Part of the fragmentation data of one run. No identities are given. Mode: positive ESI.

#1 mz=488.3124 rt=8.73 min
[136.9282,40] [145.9947,37] [176.9918,214] [195.0047,37] [201.0588,31] [308.9443,33] [361.2700,41] [427.2613,39] [445.2687,547] [446.2727,156] [447.2881,49] [485.3031,49] [485.8046,61] [488.3128,1000]

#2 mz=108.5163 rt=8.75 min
[77.9958,613] [86.0070,387] [87.0031,1000] [89.9843,129] [90.9456,344] [98.9429,495] [98.9988,247]

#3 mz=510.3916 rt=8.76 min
[104.1056,310] [124.9987,49] [184.0744,142] [240.0981,15] [338.3087,27] [348.2427,88] [348.7457,46] [367.3231,19] [425.3004,17] [449.2368,18] [466.3300,14] [495.7634,15] [508.3756,87] [510.3936,1000]

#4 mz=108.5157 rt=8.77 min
[77.9942,157] [87.0018,1000] [87.0429,67] [95.0095,185] [96.0089,152] [96.9514,169]

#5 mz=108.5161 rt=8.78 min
[77.9958,211] [86.0038,139] [87.0022,1000] [96.0088,847] [98.8567,91] [98.9422,110]

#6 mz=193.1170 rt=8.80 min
[106.9659,316] [107.9580,727] [116.9632,649] [123.9059,410] [135.0439,513] [149.0129,735] [150.9382,325] [151.9417,350] [152.9476,273] [160.9771,256] [164.9877,470] [169.9609,1000] [171.9561,282] [193.1200,385]

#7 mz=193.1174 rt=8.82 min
[107.9594,291] [131.0021,441] [131.0470,205] [133.0623,268] [135.1151,315] [149.0099,189] [150.9377,205] [150.9631,315] [151.9539,606] [152.0793,197] [152.9498,213] [168.9796,252] [169.9613,1000] [176.0801,378]

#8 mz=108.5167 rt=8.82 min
[77.9975,1000] [85.0534,400] [96.0079,846] [105.0135,600]

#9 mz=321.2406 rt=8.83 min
[95.0842,41] [153.0041,52] [192.9372,41] [207.1728,60] [219.9316,43] [244.1244,57] [255.9726,50] [259.2387,46] [260.1593,44] [262.1091,46] [280.1788,57] [282.1732,57] [319.2238,96] [321.2417,1000]

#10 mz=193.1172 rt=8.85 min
[98.9765,129] [107.9565,120] [110.9102,116] [112.9880,133] [130.9969,202] [135.0434,262] [149.0090,318] [150.9645,116] [151.9497,266] [164.9844,704] [168.9476,150] [169.9573,687] [190.1926,155] [193.1163,1000]

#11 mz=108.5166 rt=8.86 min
[76.9992,425] [77.9968,397] [80.9292,603] [87.0008,1000] [96.0065,726] [98.0109,192] [98.9351,178]

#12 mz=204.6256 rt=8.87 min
[83.0834,95] [96.0889,35] [97.0980,66] [121.0989,112] [121.9625,37] [123.1155,46] [131.0015,527] [135.0642,40] [149.0132,292] [167.0211,258] [184.1087,70] [193.1162,1000] [202.0905,49] [202.1214,263]

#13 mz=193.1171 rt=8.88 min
[107.9610,227] [111.1191,197] [121.1015,232] [125.1248,138] [130.9966,158] [135.0437,453] [151.9524,276] [156.1345,158] [164.1199,177] [164.9834,163] [167.0236,315] [169.9586,458] [176.9795,138] [193.1166,1000]

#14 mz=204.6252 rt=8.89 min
[86.9732,33] [93.0676,31] [108.0847,40] [111.1132,44] [131.0011,393] [149.0124,392] [149.1367,34] [153.1274,31] [167.0198,132] [184.1145,152] [193.1175,1000] [193.8457,31] [202.0794,31] [202.1232,104]

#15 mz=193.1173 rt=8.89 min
[97.0627,129] [124.1251,168] [127.9670,155] [149.0122,172] [151.9498,216] [155.9766,138] [164.9827,241] [166.9893,142] [167.0206,375] [168.9811,336] [169.9606,431] [171.9988,177] [184.0800,159] [193.1167,1000]

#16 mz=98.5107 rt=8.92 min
[77.9966,172] [82.9839,92] [86.0062,71] [87.0009,166] [90.9430,63] [96.0076,1000]

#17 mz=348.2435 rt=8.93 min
[83.0798,38] [112.0282,119] [149.0151,52] [167.0213,60] [223.0431,53] [230.1399,49] [293.1797,59] [311.1893,400] [311.2631,54] [312.1956,45] [329.1974,198] [330.2016,85] [346.2608,71] [348.2430,1000]

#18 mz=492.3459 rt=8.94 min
[155.0095,91] [182.0830,48] [223.1682,70] [311.1922,62] [320.3311,242] [321.3366,165] [338.3421,155] [355.3172,50] [364.3117,77] [395.3100,49] [418.3079,64] [473.3594,48] [474.3261,58] [492.3464,1000]

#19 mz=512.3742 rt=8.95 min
[104.1053,117] [131.0011,93] [230.1387,309] [311.1897,174] [311.2573,77] [327.1488,78] [329.2014,261] [330.2015,106] [341.3070,163] [342.3056,79] [348.2438,1000] [348.7463,409] [368.7528,92] [510.3904,313]

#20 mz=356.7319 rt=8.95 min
[81.0677,253] [85.1019,288] [97.0987,284] [111.1206,163] [135.1113,167] [173.1184,171] [219.2118,187] [237.2189,704] [307.1367,245] [309.1479,261] [311.2603,253] [325.1499,210] [327.1654,1000] [328.1615,210]

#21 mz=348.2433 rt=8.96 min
[121.1023,81] [123.1142,83] [149.1329,95] [230.1360,96] [237.2250,87] [245.1049,71] [293.1824,158] [309.1788,75] [311.1936,404] [311.2595,116] [329.1967,176] [329.2518,79] [346.2641,156] [348.2463,1000]

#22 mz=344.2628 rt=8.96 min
[96.0683,62] [109.0975,169] [131.1093,69] [173.0214,71] [237.2227,100] [240.2709,271] [256.2193,69] [279.1718,75] [293.2266,69] [298.1568,71] [329.2182,60] [342.2668,163] [342.7420,60] [344.2595,1000]

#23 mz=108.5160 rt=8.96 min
[77.9946,134] [86.0052,544] [87.0029,781] [96.0088,1000]

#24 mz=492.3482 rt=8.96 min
[155.0093,102] [173.0224,83] [277.2172,75] [311.1940,78] [320.3320,198] [363.2763,63] [364.2935,91] [413.2415,59] [418.3144,94] [475.3596,63] [476.3443,65] [489.3127,80] [490.2706,74] [492.3456,1000]

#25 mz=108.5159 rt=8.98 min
[80.9354,98] [86.0010,344] [87.0026,1000] [90.9004,120] [98.9499,126]

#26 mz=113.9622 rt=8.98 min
[90.9455,414] [90.9985,290] [91.9957,98] [94.0012,33] [100.0053,157] [100.9426,136] [108.0057,118] [110.0030,104] [111.0160,98] [113.9628,1000]

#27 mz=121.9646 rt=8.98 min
[109.0333,65] [113.9618,127] [121.9651,1000]

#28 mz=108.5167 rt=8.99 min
[78.9987,109] [86.0074,173] [87.0013,1000] [87.0386,89] [87.0618,114] [95.0319,134] [96.0083,356] [99.9496,158]

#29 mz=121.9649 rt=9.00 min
[78.9975,36] [79.9520,40] [80.0468,48] [96.0058,42] [97.9502,51] [102.0066,57] [111.9695,59] [113.9610,101] [121.9632,1000]

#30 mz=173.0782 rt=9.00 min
[90.9020,146] [92.9650,109] [100.9446,84] [130.0635,98] [131.9275,393] [132.0016,116] [132.0985,55] [149.0071,87] [149.9381,520] [150.0184,120] [151.9394,138] [155.9639,84] [167.9517,58] [173.0778,1000]

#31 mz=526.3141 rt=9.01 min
[88.0375,141] [106.0487,239] [155.0090,95] [184.0734,432] [260.0541,85] [341.3058,1000] [342.3051,157] [353.3046,161] [354.3065,112] [421.2710,152] [508.3084,371] [509.3127,85] [524.3746,489] [526.3170,716]

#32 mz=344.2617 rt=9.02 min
[79.0519,153] [97.1027,157] [109.0996,153] [112.0277,185] [220.9542,157] [240.2703,468] [281.2560,222] [291.0775,148] [319.6811,167] [323.2121,153] [326.0156,167] [342.2206,157] [342.2890,148] [344.2627,1000]

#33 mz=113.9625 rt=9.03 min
[90.9469,233] [91.0002,323] [93.9513,44] [99.0062,53] [100.0055,163] [100.9432,56] [103.0030,87] [103.9494,49] [104.0093,61] [108.9585,78] [113.9627,1000]

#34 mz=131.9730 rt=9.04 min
[86.0945,1000] [87.0945,51] [88.0104,103] [90.9005,74] [90.9421,109] [102.9538,64] [105.9508,109] [109.0287,103] [111.0209,115] [118.9824,64] [121.0333,125] [121.9650,926] [127.9756,77] [131.9726,446]

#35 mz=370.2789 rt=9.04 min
[76.0194,68] [95.0853,81] [109.1061,79] [147.0944,42] [147.1204,47] [182.9822,43] [266.2842,62] [281.2306,73] [313.3089,53] [327.6689,49] [350.2662,46] [368.2815,82] [368.3603,53] [370.2786,1000]

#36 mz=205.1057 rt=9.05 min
[81.0684,171] [95.0834,115] [116.9641,71] [125.1091,56] [149.0124,71] [150.0593,67] [151.1542,58] [163.9682,56] [164.9832,1000] [180.9801,54] [181.9800,64] [186.1091,56] [188.0007,53] [205.1051,74]

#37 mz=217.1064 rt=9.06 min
[77.9942,171] [109.1003,202] [131.0004,829] [149.0134,641] [149.1328,212] [164.9846,158] [167.0230,411] [177.0076,103] [179.1451,116] [181.1617,116] [197.1239,449] [204.1797,110] [206.1249,1000] [217.1035,812]

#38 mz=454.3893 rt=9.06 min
[85.0267,241] [111.0747,76] [174.0445,70] [293.2269,74] [315.1256,79] [325.1534,92] [333.1354,119] [335.1649,506] [336.1790,79] [337.2104,243] [338.2136,117] [353.1766,110] [409.1986,267] [454.3931,1000]

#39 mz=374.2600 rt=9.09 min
[95.0833,38] [112.0277,77] [131.0001,107] [149.0108,155] [167.0223,43] [243.1433,59] [245.2272,60] [263.2366,98] [319.1991,74] [337.2044,309] [337.2759,32] [338.2067,36] [355.2163,41] [374.2581,1000]

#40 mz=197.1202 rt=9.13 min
[81.0660,274] [95.0841,94] [97.0604,81] [97.0984,113] [116.9858,90] [121.0960,156] [131.0016,696] [132.0033,103] [135.1171,83] [149.0116,1000] [163.1462,206] [167.0219,649] [175.1536,143] [197.1230,293]

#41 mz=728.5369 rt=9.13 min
[243.1439,50] [319.1950,31] [337.2057,51] [374.2595,407] [374.7610,211] [375.2608,65] [377.2670,1000] [378.2704,173] [551.3961,219] [551.9001,127] [552.4005,54]

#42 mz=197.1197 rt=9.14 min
[81.0676,252] [83.0827,131] [95.0839,195] [96.0880,93] [112.9886,83] [122.0987,83] [131.0015,1000] [134.1051,109] [149.0109,988] [151.0076,88] [167.0223,605] [168.0244,83] [169.1064,83] [197.1219,940]

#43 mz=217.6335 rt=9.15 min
[79.0543,67] [81.0679,74] [95.0756,96] [100.9870,47] [111.0780,44] [123.1157,116] [130.9985,325] [149.0105,544] [151.0109,48] [151.1447,54] [167.0216,170] [197.1193,374] [202.7705,51] [206.1258,1000]

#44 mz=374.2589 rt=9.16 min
[112.0281,44] [131.0009,62] [149.0112,76] [197.1191,59] [206.1292,29] [243.1463,33] [245.2292,30] [263.2398,125] [319.1974,61] [337.2039,182] [338.2054,63] [355.2198,41] [372.2770,62] [374.2591,1000]

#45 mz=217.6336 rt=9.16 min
[81.0651,112] [93.0717,93] [119.0824,120] [131.0008,455] [137.1276,87] [149.0126,677] [164.9846,144] [167.0234,457] [196.9777,79] [197.1190,1000] [199.1204,71] [206.0991,201] [206.1259,866] [207.1289,71]

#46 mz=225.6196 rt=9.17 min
[83.0846,108] [93.0680,119] [95.0837,396] [109.9570,95] [116.9629,121] [123.1159,93] [146.9797,149] [164.9838,1000] [165.9858,181] [166.9775,106] [175.1480,95] [184.9602,99] [188.0009,97] [205.1056,375]

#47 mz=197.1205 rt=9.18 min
[81.0760,112] [92.0546,82] [95.0862,102] [100.9947,100] [107.0846,105] [109.0976,97] [112.9883,110] [124.1237,82] [130.9767,85] [130.9996,766] [149.0102,1000] [167.0215,289] [173.9917,87] [197.1209,424]

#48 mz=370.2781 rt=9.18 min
[83.0844,49] [101.0371,39] [107.0860,42] [109.0997,87] [123.1175,86] [130.9979,67] [135.1174,46] [263.2363,137] [266.2840,145] [319.1985,44] [324.2807,47] [337.2103,108] [337.2707,42] [370.2785,1000]

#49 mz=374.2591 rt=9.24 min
[81.0684,74] [109.0993,69] [131.0004,90] [149.0118,94] [167.0231,65] [245.2293,81] [263.2388,311] [264.2377,73] [319.1968,113] [337.2064,472] [337.2754,68] [338.2116,74] [355.2184,55] [374.2583,1000]

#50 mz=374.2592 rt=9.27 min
[81.0660,45] [95.0843,82] [131.0007,154] [149.0105,95] [167.0233,60] [197.1204,86] [245.2283,55] [263.2376,165] [319.1956,120] [337.2067,405] [337.2737,102] [338.2145,55] [355.2169,104] [374.2588,1000]

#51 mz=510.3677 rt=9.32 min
[81.0691,152] [142.0258,1000] [147.1148,112] [155.0085,124] [189.1210,103] [341.3069,970] [369.3486,625] [370.3466,134] [374.2603,228] [477.2940,139] [492.3512,272] [495.3118,173] [507.2311,93] [507.3061,90]

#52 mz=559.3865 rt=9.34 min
[145.0840,169] [245.2288,365] [263.2373,391] [333.1517,463] [335.1688,430] [337.2701,528] [381.2563,251] [382.2470,244] [382.7446,309] [407.2120,283] [409.2078,319] [557.2770,234] [557.3792,1000] [559.3843,410]

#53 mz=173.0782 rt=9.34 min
[83.9287,102] [131.9125,80] [131.9292,70] [145.0792,99] [148.9788,96] [149.9391,408] [150.0086,99] [151.9290,83] [153.9578,96] [154.9579,115] [158.9760,105] [160.9540,76] [167.9420,118] [173.0778,1000]

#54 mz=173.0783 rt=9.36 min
[90.9007,55] [92.8983,97] [109.9599,45] [122.0174,128] [127.9692,128] [131.9277,255] [131.9968,72] [139.9331,72] [149.0127,72] [149.9377,338] [173.0780,1000]

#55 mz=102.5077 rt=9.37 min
[79.0159,248] [87.9841,96] [88.0206,1000] [89.8643,67] [90.9998,237] [91.9928,93] [97.0261,526]

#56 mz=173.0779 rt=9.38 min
[131.0690,57] [131.9272,247] [132.0042,54] [132.9450,46] [133.1026,95] [133.9382,70] [137.9604,67] [140.9522,64] [148.9764,67] [149.9394,356] [150.0133,95] [151.9350,70] [169.9545,85] [173.0781,1000]

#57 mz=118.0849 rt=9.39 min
[115.9675,76] [118.0831,1000]

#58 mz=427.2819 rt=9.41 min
[133.0986,75] [149.1027,77] [166.0829,118] [188.0212,84] [307.2009,98] [343.2164,79] [343.2435,77] [343.2975,84] [381.2290,122] [385.1479,107] [409.2425,91] [425.2294,91] [425.2784,75] [427.2830,1000]

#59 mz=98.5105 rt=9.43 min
[77.9958,172] [86.0041,271] [87.0023,1000] [88.0012,221] [95.0100,287] [96.0076,558]

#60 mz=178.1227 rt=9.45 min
[84.9614,60] [112.9110,43] [119.0482,191] [121.0636,41] [135.9255,41] [144.0620,72] [149.9345,69] [153.9313,60] [155.9335,31] [171.9409,57] [178.1247,1000]

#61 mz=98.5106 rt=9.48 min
[79.0157,112] [87.0022,1000] [90.9472,136] [96.0067,541]

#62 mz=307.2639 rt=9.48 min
[81.0667,247] [82.0696,124] [95.0838,357] [109.1000,479] [123.1173,127] [137.1326,200] [149.1312,86] [177.0069,86] [241.1253,112] [243.2109,152] [253.1341,84] [261.2265,160] [282.1508,82] [307.2650,1000]

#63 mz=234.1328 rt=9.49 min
[81.0681,91] [83.0857,108] [116.9624,74] [126.9768,74] [130.9970,96] [134.9718,76] [155.9782,119] [157.9871,167] [164.9843,314] [166.9887,195] [188.0008,1000] [191.9998,136] [213.1144,85] [215.0789,94]

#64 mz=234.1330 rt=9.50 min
[83.0749,72] [85.0943,75] [109.1024,52] [111.0905,54] [139.9811,58] [144.0582,70] [145.9581,75] [156.9933,64] [157.9876,52] [158.9817,116] [164.9870,578] [165.9824,64] [187.9992,1000] [189.0060,153]

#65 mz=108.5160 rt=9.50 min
[76.9994,392] [87.0025,1000] [88.9492,108] [90.9477,114] [94.9954,205] [95.0283,169] [96.0095,416]

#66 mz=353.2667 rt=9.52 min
[112.0285,38] [116.9748,29] [165.1613,29] [225.0527,38] [233.2354,37] [298.2103,30] [314.2054,37] [331.3012,29] [335.1977,31] [350.7562,111] [351.1963,34] [351.2579,74] [351.2939,54] [353.2672,1000]

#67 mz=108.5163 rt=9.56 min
[76.9991,217] [80.9384,158] [87.0058,600] [88.0051,292] [96.0090,1000] [97.0066,258] [107.0130,183]

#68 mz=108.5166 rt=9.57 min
[77.9966,532] [87.0011,677] [95.0040,581] [96.0096,1000] [98.0174,661]

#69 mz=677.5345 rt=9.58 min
[231.1460,89] [307.2664,37] [347.2557,1000] [348.2594,148] [349.2668,77] [350.2609,161] [353.2627,309] [515.3978,78] [515.8951,165] [674.4634,55] [675.4293,33] [675.4839,69]

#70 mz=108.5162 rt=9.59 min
[77.9955,379] [87.0016,1000] [90.9006,118] [95.0100,195] [96.0075,101] [98.9534,136]

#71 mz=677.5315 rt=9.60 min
[347.2564,1000] [348.2568,299] [349.2603,109] [350.2582,50] [350.7563,44] [353.2663,201] [363.2177,36] [501.3955,35] [515.3962,44] [515.8961,36] [640.4700,35] [674.4689,71] [675.4061,54] [675.4909,53]

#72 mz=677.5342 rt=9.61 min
[347.2118,50] [347.2567,1000] [348.2598,260] [349.2682,64] [350.2781,32] [353.2643,189] [674.4609,32] [675.4811,64]

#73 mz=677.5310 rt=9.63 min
[347.2548,1000] [348.2574,209] [349.2641,65] [350.2652,61] [350.7585,34] [353.2657,159] [675.4770,35]

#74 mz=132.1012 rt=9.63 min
[86.0935,588] [104.0064,68] [111.0189,78] [113.9626,88] [115.9664,48] [119.0445,93] [121.9644,1000] [122.9693,45] [123.9639,237] [132.1004,712]

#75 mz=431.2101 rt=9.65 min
[136.9301,222] [146.9729,255] [148.9846,319] [164.9872,329] [192.9802,1000] [313.2748,949] [314.2721,227] [329.1759,329] [347.1860,477] [385.2030,787] [386.2029,213] [413.2039,259] [429.2284,245] [431.2122,477]

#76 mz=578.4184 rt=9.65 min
[81.0689,63] [104.1058,233] [111.1133,65] [124.9409,63] [184.0744,1000] [347.2212,68] [395.3356,88] [557.3969,77] [560.4155,90] [575.3903,210] [575.4721,93] [576.4014,61] [576.4512,96] [578.4249,768]

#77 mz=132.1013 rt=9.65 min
[86.0940,905] [87.0984,150] [90.9040,29] [103.9479,74] [106.0202,55] [110.0133,66] [113.9619,53] [121.9646,892] [122.0139,39] [123.9646,211] [132.1003,1000]

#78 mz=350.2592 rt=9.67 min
[83.0839,44] [112.0273,81] [131.0020,41] [149.0124,108] [167.0198,58] [223.0484,62] [239.2401,60] [295.1977,46] [313.2070,236] [313.2707,41] [327.1610,78] [331.2167,257] [348.2495,45] [350.2581,1000]

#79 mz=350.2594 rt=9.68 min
[81.0669,107] [85.0990,62] [95.0837,77] [112.0277,70] [130.0761,64] [131.0002,157] [223.0453,152] [239.2348,87] [313.2068,67] [313.2714,123] [314.2718,81] [327.1656,77] [331.2183,348] [350.2592,1000]

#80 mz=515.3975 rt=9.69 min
[112.0266,57] [223.0482,60] [231.1441,193] [313.2043,124] [331.2179,130] [350.2592,1000] [350.7637,404] [351.2600,99] [352.2595,67] [359.7668,49] [387.2422,70] [473.2998,56] [513.3511,98] [515.3942,161]

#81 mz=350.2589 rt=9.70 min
[91.0513,98] [95.0863,167] [131.0010,115] [223.0509,99] [239.2357,178] [257.2426,101] [277.1153,108] [295.1959,138] [313.2088,423] [313.2731,135] [314.2112,98] [331.2146,350] [331.2885,153] [350.2582,1000]

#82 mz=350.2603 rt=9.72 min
[91.0526,95] [112.0314,83] [121.1031,83] [130.9996,234] [231.1497,114] [295.1984,172] [313.2073,329] [313.2752,207] [314.2850,103] [330.2628,93] [331.2155,568] [331.2847,203] [348.2581,109] [350.2617,1000]

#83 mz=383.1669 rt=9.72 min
[151.9918,121] [152.9979,118] [172.9840,169] [223.0639,139] [241.1375,124] [353.2520,133] [360.7449,133] [361.7448,148] [362.2036,118] [363.2706,269] [363.7777,133] [381.1681,320] [381.3248,133] [383.1700,1000]

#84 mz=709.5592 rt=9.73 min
[353.2672,1000] [354.2716,175] [363.2658,42] [379.2824,886] [380.2856,168] [383.1689,50] [528.4078,34] [541.4127,43] [541.9113,31]

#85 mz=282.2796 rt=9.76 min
[97.0656,75] [97.0973,66] [111.1176,66] [114.0926,64] [138.1387,66] [142.1263,108] [195.1735,66] [199.0915,75] [222.1170,82] [240.2762,71] [243.2328,71] [264.1194,75] [265.2508,183] [282.2802,1000]

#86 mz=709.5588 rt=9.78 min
[353.2673,1000] [354.2692,210] [376.2744,36] [379.2802,804] [380.2871,199]

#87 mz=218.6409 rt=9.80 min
[97.0958,97] [112.9870,103] [121.0990,114] [130.9995,264] [149.0140,267] [156.0706,94] [167.0088,97] [167.0247,197] [198.0848,138] [198.1185,147] [207.1060,176] [207.1335,1000] [216.1267,164] [217.1094,469]

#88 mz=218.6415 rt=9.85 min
[83.0837,103] [131.0045,337] [135.1027,107] [135.1196,92] [149.0125,264] [149.1359,96] [156.0532,111] [158.0418,69] [167.0241,180] [173.0309,84] [175.0975,80] [207.1337,1000] [216.1361,322] [217.1025,468]

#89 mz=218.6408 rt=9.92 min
[95.0823,71] [99.0818,51] [121.1022,79] [131.0017,316] [131.0294,62] [149.0123,395] [150.0143,70] [162.0449,51] [167.0233,300] [167.1488,51] [198.1274,180] [207.1339,1000] [216.1411,51] [217.1079,169]

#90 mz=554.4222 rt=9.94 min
[207.1375,32] [244.1521,179] [321.2135,47] [339.2208,184] [339.2905,35] [340.2254,50] [357.2332,78] [376.2748,1000] [376.7752,450] [377.2769,127] [377.7809,42] [395.2455,41] [554.4214,289]

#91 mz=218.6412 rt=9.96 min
[83.0849,37] [109.1035,39] [116.9847,44] [121.1008,79] [130.9983,283] [135.1139,49] [149.0114,158] [153.1290,47] [167.0225,100] [185.0344,40] [198.1268,198] [207.1344,1000] [216.1362,56] [217.1020,227]

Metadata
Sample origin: Mus musculus
MS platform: maXis
Preparation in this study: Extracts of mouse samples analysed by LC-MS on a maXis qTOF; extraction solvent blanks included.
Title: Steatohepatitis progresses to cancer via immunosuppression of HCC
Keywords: HCC, NAFLD, NASH
